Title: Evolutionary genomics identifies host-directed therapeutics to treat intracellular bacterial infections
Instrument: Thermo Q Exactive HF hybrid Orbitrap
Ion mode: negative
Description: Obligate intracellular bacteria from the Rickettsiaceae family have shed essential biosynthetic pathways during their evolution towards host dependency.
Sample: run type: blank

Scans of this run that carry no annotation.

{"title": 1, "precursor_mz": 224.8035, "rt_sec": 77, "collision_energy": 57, "mz_values": [68.995, 92.996, 96.960, 126.905, 204.990, 224.804], "intensity_values": [0.079, 0.078, 0.125, 0.411, 0.099, 1.000]}

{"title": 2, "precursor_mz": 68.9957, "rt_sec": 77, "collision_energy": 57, "mz_values": [68.996], "intensity_values": [1.000]}

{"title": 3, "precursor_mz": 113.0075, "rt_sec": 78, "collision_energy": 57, "mz_values": [68.996], "intensity_values": [1.000]}

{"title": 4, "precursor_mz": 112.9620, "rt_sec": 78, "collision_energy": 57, "mz_values": [68.996], "intensity_values": [1.000]}

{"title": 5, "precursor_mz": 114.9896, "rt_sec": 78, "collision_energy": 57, "mz_values": [68.996, 69.999, 71.050, 114.990], "intensity_values": [1.000, 0.028, 0.024, 0.042]}

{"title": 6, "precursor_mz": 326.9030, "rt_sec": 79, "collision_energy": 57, "mz_values": [54.966, 68.996, 73.986, 81.937, 92.920, 112.985, 119.050, 136.910, 162.085, 184.016, 185.007, 188.927, 282.913, 313.252, 326.907], "intensity_values": [0.050, 1.000, 0.057, 0.054, 0.064, 0.940, 0.074, 0.090, 0.076, 0.070, 0.169, 0.242, 0.815, 0.069, 0.070]}

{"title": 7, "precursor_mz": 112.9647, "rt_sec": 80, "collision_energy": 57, "mz_values": [68.996], "intensity_values": [1.000]}

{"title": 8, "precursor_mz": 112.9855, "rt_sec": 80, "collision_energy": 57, "mz_values": [68.996, 112.986], "intensity_values": [1.000, 0.040]}

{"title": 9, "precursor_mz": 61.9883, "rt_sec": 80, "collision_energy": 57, "mz_values": [61.988], "intensity_values": [1.000]}

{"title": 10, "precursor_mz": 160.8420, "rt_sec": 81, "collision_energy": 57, "mz_values": [56.992, 85.929, 93.956, 97.027, 134.871, 136.967, 160.842], "intensity_values": [0.009, 0.012, 0.012, 0.010, 0.011, 0.010, 1.000]}

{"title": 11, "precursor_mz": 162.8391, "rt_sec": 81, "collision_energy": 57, "mz_values": [89.005, 92.996, 118.992, 142.993, 162.839], "intensity_values": [0.011, 0.032, 0.065, 0.024, 1.000]}

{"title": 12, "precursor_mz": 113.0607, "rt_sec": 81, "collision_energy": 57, "mz_values": [68.996], "intensity_values": [1.000]}

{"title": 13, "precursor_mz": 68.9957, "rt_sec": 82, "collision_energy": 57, "mz_values": [52.868, 55.717, 68.996], "intensity_values": [0.023, 0.023, 1.000]}

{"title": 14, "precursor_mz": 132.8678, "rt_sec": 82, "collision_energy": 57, "mz_values": [86.293, 132.868], "intensity_values": [0.024, 1.000]}

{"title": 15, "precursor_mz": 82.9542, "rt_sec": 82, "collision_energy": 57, "mz_values": [66.959, 82.954], "intensity_values": [0.112, 1.000]}

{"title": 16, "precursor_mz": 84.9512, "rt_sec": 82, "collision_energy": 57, "mz_values": [52.961, 68.956, 84.951], "intensity_values": [0.006, 0.118, 1.000]}

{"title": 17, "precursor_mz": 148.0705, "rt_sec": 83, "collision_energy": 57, "mz_values": [65.999, 102.035, 104.904, 120.075, 148.071], "intensity_values": [0.023, 0.009, 0.005, 0.016, 1.000]}

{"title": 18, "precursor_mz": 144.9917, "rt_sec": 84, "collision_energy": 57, "mz_values": [85.930, 100.953, 101.061, 101.924, 103.941], "intensity_values": [0.426, 0.349, 1.000, 0.254, 0.226]}

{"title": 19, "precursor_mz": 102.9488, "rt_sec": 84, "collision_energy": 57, "mz_values": [80.732, 85.529, 87.920, 87.925], "intensity_values": [0.172, 0.155, 0.170, 1.000]}

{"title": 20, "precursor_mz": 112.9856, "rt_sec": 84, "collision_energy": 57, "mz_values": [68.996, 112.986], "intensity_values": [1.000, 0.041]}

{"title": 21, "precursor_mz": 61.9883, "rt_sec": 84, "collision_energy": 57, "mz_values": [61.988], "intensity_values": [1.000]}

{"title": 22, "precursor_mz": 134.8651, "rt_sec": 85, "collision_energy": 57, "mz_values": [61.084, 78.945, 134.865], "intensity_values": [0.019, 0.018, 1.000]}

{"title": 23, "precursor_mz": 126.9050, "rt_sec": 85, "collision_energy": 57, "mz_values": [126.882, 126.905, 126.933, 127.085], "intensity_values": [0.073, 1.000, 0.013, 0.012]}

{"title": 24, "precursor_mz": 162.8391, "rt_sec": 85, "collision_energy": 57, "mz_values": [61.988, 76.015, 92.996, 118.992, 142.993, 162.839], "intensity_values": [0.040, 0.041, 0.107, 0.189, 0.043, 1.000]}

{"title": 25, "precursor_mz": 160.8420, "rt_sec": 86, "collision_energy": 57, "mz_values": [51.573, 83.985, 102.662, 127.050, 133.238, 154.694, 160.842], "intensity_values": [0.027, 0.032, 0.030, 0.032, 0.030, 0.044, 1.000]}

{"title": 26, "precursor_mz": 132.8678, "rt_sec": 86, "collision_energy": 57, "mz_values": [57.664, 69.540, 84.240, 87.574, 104.903, 132.868], "intensity_values": [0.015, 0.014, 0.013, 0.014, 0.015, 1.000]}

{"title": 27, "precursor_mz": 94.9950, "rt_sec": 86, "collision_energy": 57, "mz_values": [67.030, 76.970, 79.031, 94.995], "intensity_values": [0.201, 0.134, 0.101, 1.000]}

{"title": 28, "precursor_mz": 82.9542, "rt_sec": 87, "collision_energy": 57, "mz_values": [66.959, 82.954], "intensity_values": [0.103, 1.000]}

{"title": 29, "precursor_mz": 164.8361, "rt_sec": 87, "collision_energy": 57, "mz_values": [50.771, 50.848, 51.770, 52.849, 62.679, 92.998, 96.529, 121.029, 164.836], "intensity_values": [0.060, 0.052, 0.047, 0.061, 0.064, 0.054, 0.059, 0.198, 1.000]}

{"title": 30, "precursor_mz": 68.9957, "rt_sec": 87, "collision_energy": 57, "mz_values": [68.996], "intensity_values": [1.000]}
